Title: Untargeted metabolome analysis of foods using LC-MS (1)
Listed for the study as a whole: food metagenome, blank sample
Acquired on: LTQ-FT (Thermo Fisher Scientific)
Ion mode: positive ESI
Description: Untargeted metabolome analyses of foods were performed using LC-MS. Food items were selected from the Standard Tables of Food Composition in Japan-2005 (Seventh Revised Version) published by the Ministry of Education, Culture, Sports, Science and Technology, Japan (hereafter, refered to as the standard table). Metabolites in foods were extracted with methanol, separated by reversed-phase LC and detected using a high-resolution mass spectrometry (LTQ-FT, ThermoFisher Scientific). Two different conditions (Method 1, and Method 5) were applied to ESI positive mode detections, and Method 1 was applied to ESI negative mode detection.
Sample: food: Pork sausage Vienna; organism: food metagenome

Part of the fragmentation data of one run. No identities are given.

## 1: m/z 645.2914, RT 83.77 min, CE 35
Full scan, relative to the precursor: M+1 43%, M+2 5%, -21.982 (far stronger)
334.221	18.0
335.333	32.6
336.285	100.0

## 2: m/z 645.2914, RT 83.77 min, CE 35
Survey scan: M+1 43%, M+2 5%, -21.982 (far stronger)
334.174	100.0
335.267	69.2
488.925	5.0

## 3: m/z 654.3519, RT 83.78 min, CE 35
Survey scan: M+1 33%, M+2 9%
314.957	44.8
334.328	44.5
345.203	46.2
371.316	41.1
498.589	40.1
524.480	100.0
541.535	88.3
556.668	42.1
610.398	37.3
613.442	81.1
620.163	54.5
628.452	35.8
637.203	61.1
638.462	58.1

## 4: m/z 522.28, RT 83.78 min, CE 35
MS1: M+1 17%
337.293	100.0
504.330	17.9

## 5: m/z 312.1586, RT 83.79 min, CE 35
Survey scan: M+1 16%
111.992	61.4
135.057	6.2
160.965	18.0
171.141	4.1
173.001	4.8
187.147	9.1
192.136	34.1
199.108	8.4
201.084	100.0
227.025	24.5
228.059	62.0
229.066	99.9

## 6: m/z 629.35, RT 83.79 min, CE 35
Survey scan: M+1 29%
289.247	16.3
314.198	29.4
315.159	100.0
316.148	34.5
328.059	4.1
408.164	4.8
473.293	9.0
592.881	5.7
611.447	23.8

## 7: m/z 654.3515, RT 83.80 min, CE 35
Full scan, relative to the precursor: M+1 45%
226.028	19.0
373.136	31.7
402.341	30.9
419.204	31.4
435.887	17.6
441.293	37.4
499.414	90.7
513.898	26.0
561.634	39.9
621.393	29.8
628.294	100.0
637.533	31.9
638.434	24.0
639.039	36.0

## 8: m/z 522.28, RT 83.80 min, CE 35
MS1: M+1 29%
337.362	100.0
504.161	17.2

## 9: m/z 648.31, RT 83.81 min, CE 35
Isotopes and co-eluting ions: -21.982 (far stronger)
334.343	22.5
335.312	9.4
336.262	100.0
337.291	60.8

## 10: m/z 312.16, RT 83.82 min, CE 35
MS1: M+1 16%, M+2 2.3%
227.044	100.0

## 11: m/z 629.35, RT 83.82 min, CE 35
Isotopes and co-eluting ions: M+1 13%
230.258	4.0
284.243	5.7
310.062	4.2
312.279	4.7
314.244	74.1
315.253	100.0
316.305	36.0
318.382	7.1
611.224	11.9

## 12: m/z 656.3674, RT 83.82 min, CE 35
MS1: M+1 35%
369.883	8.8
444.418	46.1
473.315	9.1
524.950	26.8
540.888	29.3
567.471	89.6
582.607	82.2
592.038	100.0
612.946	91.8
613.820	9.8
628.174	30.4
638.265	91.6
639.223	92.1

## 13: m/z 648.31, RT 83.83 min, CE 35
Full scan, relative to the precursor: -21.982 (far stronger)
336.995	8.7
434.251	10.7
465.209	26.1
484.542	8.6
490.751	100.0
492.446	39.7
512.272	32.3
550.422	52.9
583.739	18.6
584.432	20.2

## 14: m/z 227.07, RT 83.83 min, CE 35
141.038	5.4
169.069	53.7
197.073	80.9
198.980	100.0
209.154	6.4

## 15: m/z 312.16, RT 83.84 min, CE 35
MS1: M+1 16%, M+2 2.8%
111.994	5.0
227.042	100.0

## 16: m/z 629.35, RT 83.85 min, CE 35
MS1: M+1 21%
284.227	4.4
310.319	11.2
314.205	50.9
315.249	100.0
316.266	37.2
318.291	9.1
544.103	6.7
611.094	15.3

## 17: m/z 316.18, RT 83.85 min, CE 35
111.939	70.6
112.987	63.3
135.944	15.5
161.992	26.9
192.020	46.3
193.162	45.5
194.183	15.9
200.117	12.0
201.108	85.1
202.093	100.0
203.156	60.6
229.078	31.5
230.077	80.2
231.088	60.9

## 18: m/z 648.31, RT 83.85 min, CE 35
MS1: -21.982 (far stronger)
183.777	12.8
334.124	14.9
335.024	54.7
336.361	100.0
337.201	76.6
338.875	7.4
376.073	12.2
465.788	10.4
467.197	13.0
496.439	6.1
612.382	7.8
616.497	11.3
630.096	32.2
635.637	15.7

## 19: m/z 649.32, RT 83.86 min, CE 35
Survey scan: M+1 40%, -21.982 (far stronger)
336.227	100.0
337.193	15.5
338.144	20.1
533.210	4.4
564.281	7.5
607.441	4.8
631.555	6.9
632.722	4.2

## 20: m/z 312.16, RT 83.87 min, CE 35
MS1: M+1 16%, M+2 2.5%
111.907	4.1
227.021	100.0

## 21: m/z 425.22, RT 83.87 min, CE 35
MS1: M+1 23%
270.321	4.1
312.242	100.0
406.348	14.2
407.426	6.2

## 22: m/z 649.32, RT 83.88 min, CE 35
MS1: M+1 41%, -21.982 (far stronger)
336.268	100.0
337.216	18.0
399.288	6.1
509.128	6.2
511.997	5.0
517.169	13.5
564.064	5.5
631.546	27.3

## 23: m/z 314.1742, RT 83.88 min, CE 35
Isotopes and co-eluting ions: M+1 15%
112.002	57.8
112.995	51.2
113.989	13.7
162.040	12.8
163.038	13.2
187.878	10.7
192.106	14.1
193.169	17.3
194.200	20.8
201.073	52.9
202.086	97.3
203.030	93.8
230.048	54.2
231.138	100.0

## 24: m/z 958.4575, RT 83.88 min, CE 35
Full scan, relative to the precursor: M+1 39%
478.474	20.5
637.989	27.3
786.373	35.3
817.664	67.4
896.767	96.7
920.844	100.0

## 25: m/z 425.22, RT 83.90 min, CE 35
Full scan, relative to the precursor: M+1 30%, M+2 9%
312.182	100.0
406.251	21.8
407.329	5.8

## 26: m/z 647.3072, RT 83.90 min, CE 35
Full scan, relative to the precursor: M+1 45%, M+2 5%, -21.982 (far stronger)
168.083	7.0
334.159	18.9
336.128	100.0
337.103	27.9
484.525	5.6
487.219	25.0
492.874	10.0
507.522	5.9
536.449	33.1
564.248	11.2
589.351	5.5

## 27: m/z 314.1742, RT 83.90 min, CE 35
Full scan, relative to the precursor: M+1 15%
112.100	50.6
113.059	35.7
160.967	13.3
162.023	18.9
162.978	10.3
192.169	16.6
193.116	30.0
194.090	18.9
200.998	34.9
201.990	100.0
203.015	86.0
228.993	23.2
230.084	57.2
231.056	48.0

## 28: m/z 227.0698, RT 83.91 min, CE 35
141.049	6.3
168.936	56.1
196.999	90.5
199.049	100.0
209.058	7.0

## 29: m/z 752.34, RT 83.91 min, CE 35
441.224	100.0

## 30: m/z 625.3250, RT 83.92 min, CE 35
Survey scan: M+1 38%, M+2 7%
227.098	17.3
312.175	100.0
313.272	6.5
314.192	17.1
